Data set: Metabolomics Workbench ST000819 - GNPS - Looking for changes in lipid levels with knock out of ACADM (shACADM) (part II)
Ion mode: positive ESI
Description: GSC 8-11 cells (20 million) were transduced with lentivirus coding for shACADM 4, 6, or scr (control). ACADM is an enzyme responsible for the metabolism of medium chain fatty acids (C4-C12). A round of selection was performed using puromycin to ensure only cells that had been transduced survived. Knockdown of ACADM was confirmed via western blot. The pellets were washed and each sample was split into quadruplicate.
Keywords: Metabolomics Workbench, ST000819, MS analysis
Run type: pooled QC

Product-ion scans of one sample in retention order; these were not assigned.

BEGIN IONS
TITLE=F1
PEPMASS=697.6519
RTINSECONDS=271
360.322 999
637.433 604
184.073 393
582.534 385
680.399 185
680.447 185
638.444 179
637.295 179
637.369 179
601.453 174
697.646 140
59.062 116
638.434 90
514.462 80
88.112 66
514.446 40
END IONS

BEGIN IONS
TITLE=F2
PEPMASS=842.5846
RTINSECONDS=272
842.585 999
824.571 372
806.563 122
184.073 106
451.375 20
672.443 13
452.367 12
413.260 12
END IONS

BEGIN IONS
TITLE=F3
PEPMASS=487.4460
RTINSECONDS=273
487.445 999
59.063 292
469.356 176
427.335 93
420.394 56
88.116 55
470.402 42
97.079 36
469.338 34
470.358 25
452.393 25
427.266 24
183.102 21
165.087 20
89.116 18
END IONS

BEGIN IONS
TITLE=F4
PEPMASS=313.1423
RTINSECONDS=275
149.023 999
91.055 781
313.139 408
205.087 377
296.225 43
102.088 42
253.219 40
59.063 38
296.238 38
212.128 32
END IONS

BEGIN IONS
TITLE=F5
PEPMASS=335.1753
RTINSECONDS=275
335.178 999
279.112 262
271.201 233
275.128 213
243.175 200
256.961 149
149.022 139
283.144 108
98.975 78
256.977 69
283.161 60
276.131 47
223.044 43
157.106 36
252.205 23
155.037 18
57.078 16
109.104 15
END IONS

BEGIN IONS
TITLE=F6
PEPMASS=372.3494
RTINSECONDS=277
337.311 999
355.320 868
372.352 173
267.266 140
355.108 83
283.266 56
265.253 48
95.086 36
57.073 34
247.241 33
151.110 32
71.088 31
END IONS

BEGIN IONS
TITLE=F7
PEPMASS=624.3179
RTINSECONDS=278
624.319 999
512.192 141
568.257 136
511.191 97
567.253 43
455.131 34
456.131 27
510.189 22
224.055 18
336.178 17
337.182 17
281.120 16
223.051 16
280.118 15
279.114 13
272.207 13
338.181 12
225.056 12
454.125 12
273.212 11
435.159 11
271.203 8
274.216 8
335.178 8
399.064 7
282.123 7
217.146 6
622.312 6
216.148 6
END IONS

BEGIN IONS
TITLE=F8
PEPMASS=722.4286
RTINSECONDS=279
621.308 999
722.419 705
102.129 228
509.185 72
565.245 56
END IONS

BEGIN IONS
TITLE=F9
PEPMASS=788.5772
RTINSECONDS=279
770.567 999
788.575 658
184.073 205
END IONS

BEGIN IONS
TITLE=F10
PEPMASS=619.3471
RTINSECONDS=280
431.131 999
584.426 665
602.362 506
565.252 490
509.164 233
509.189 233
199.020 194
180.147 185
271.196 170
602.333 169
184.075 140
END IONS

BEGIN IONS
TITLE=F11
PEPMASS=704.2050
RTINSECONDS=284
704.209 999
644.293 753
373.100 184
357.067 183
447.118 171
431.086 167
355.071 146
371.101 138
669.175 102
372.102 89
356.071 86
445.119 77
343.015 73
429.088 73
643.290 66
341.018 63
446.118 59
223.063 57
430.090 55
281.049 48
297.083 37
283.050 37
342.018 36
266.999 32
299.079 27
225.060 25
184.073 23
END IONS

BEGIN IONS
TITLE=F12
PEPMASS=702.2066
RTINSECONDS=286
702.213 999
184.073 733
371.102 424
355.070 415
429.088 310
445.121 305
644.297 174
341.018 172
281.051 114
667.176 112
643.294 106
223.063 102
297.084 67
266.997 60
519.137 34
315.094 27
685.181 26
463.131 25
207.034 22
END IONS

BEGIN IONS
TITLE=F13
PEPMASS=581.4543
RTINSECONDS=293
581.455 999
546.485 155
59.064 93
521.432 72
528.478 49
546.510 43
430.303 41
563.503 41
545.485 34
564.525 31
564.580 31
177.091 26
527.480 25
118.120 24
564.494 22
564.362 19
563.467 15
461.340 13
264.237 13
545.459 12
564.424 11
521.343 11
517.495 11
463.289 10
296.234 8
263.229 8
563.430 7
525.164 7
521.404 7
125.097 7
391.277 6
163.154 6
458.418 6
END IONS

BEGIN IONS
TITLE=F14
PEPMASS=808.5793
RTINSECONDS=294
808.578 999
790.568 639
184.073 162
END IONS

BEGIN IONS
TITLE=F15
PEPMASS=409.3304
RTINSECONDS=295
392.291 999
149.023 844
409.334 779
150.028 459
167.034 191
280.162 163
177.092 114
168.035 81
165.092 80
71.089 80
151.071 68
229.164 66
293.214 65
57.074 65
247.169 57
367.357 55
279.159 51
163.075 51
261.185 49
209.119 44
262.152 43
113.133 38
181.085 36
233.153 35
169.081 35
327.315 34
191.105 34
321.234 34
391.336 34
307.224 33
279.199 32
85.103 32
121.034 31
END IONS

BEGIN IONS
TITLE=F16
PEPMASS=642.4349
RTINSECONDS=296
625.409 999
642.435 742
105.072 119
385.293 72
505.346 57
519.327 43
607.507 39
601.446 35
END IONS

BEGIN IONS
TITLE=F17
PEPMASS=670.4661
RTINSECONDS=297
670.466 999
653.453 447
519.366 185
385.295 109
501.362 89
625.417 48
610.424 48
373.348 46
635.506 46
519.384 44
119.085 44
635.457 43
501.387 38
625.385 36
281.125 30
239.239 22
533.487 22
653.393 19
652.515 19
635.483 18
88.113 14
END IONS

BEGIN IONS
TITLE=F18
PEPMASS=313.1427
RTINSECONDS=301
149.023 999
91.056 807
313.144 703
205.086 431
296.224 155
239.068 147
253.010 58
119.087 50
59.063 48
170.084 47
295.221 42
121.032 40
212.096 35
212.158 35
83.090 33
278.218 30
END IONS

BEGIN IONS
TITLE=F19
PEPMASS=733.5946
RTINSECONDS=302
675.540 999
184.073 260
733.594 176
END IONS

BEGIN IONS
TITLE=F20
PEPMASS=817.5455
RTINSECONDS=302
817.544 999
688.393 555
632.328 261
744.454 177
757.548 168
576.267 161
219.174 104
713.490 88
800.515 65
163.110 55
184.072 41
503.286 40
526.293 36
470.231 35
697.517 27
475.256 18
END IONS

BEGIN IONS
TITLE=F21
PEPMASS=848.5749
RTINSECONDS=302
848.575 999
830.567 197
789.499 112
665.512 58
184.074 51
790.553 6
END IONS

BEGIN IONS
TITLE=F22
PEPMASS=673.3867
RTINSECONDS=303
656.454 999
184.070 629
522.384 570
673.387 486
337.275 458
656.423 440
620.464 388
655.468 240
59.065 72
241.245 48
END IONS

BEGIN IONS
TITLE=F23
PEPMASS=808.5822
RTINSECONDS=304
808.577 999
790.566 420
184.072 136
749.503 56
790.519 29
697.526 25
625.524 15
649.508 13
698.546 13
END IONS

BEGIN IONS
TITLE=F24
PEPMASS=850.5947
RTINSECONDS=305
850.589 999
832.580 970
184.073 188
END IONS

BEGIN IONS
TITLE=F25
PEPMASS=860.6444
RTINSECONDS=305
784.581 999
802.592 674
184.072 109
END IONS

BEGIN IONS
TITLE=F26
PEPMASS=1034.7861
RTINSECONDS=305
697.520 999
1034.789 772
638.446 151
832.614 57
644.305 40
698.538 34
413.272 32
848.571 31
END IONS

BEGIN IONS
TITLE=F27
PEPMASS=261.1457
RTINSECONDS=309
98.977 999
140.001 573
159.035 485
158.998 388
201.064 356
99.980 253
160.041 248
141.009 180
201.025 132
124.118 104
95.087 91
159.997 88
88.116 88
141.038 83
160.032 74
159.122 59
109.104 49
100.046 47
81.073 42
219.008 34
201.120 33
END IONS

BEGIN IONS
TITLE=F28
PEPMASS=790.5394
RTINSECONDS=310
790.536 999
772.526 350
703.562 221
649.514 181
184.072 88
390.279 76
383.260 70
723.537 68
772.628 41
724.524 35
702.564 31
731.507 30
755.559 28
601.507 27
708.542 24
631.496 22
708.576 19
701.559 18
185.079 17
759.580 16
730.522 16
627.438 15
788.025 12
747.482 12
729.483 12
665.470 11
631.531 11
END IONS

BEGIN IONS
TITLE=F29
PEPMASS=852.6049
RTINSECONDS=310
852.601 999
834.593 924
184.073 191
END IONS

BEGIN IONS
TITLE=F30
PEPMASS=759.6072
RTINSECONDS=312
701.555 999
184.073 238
759.608 180
END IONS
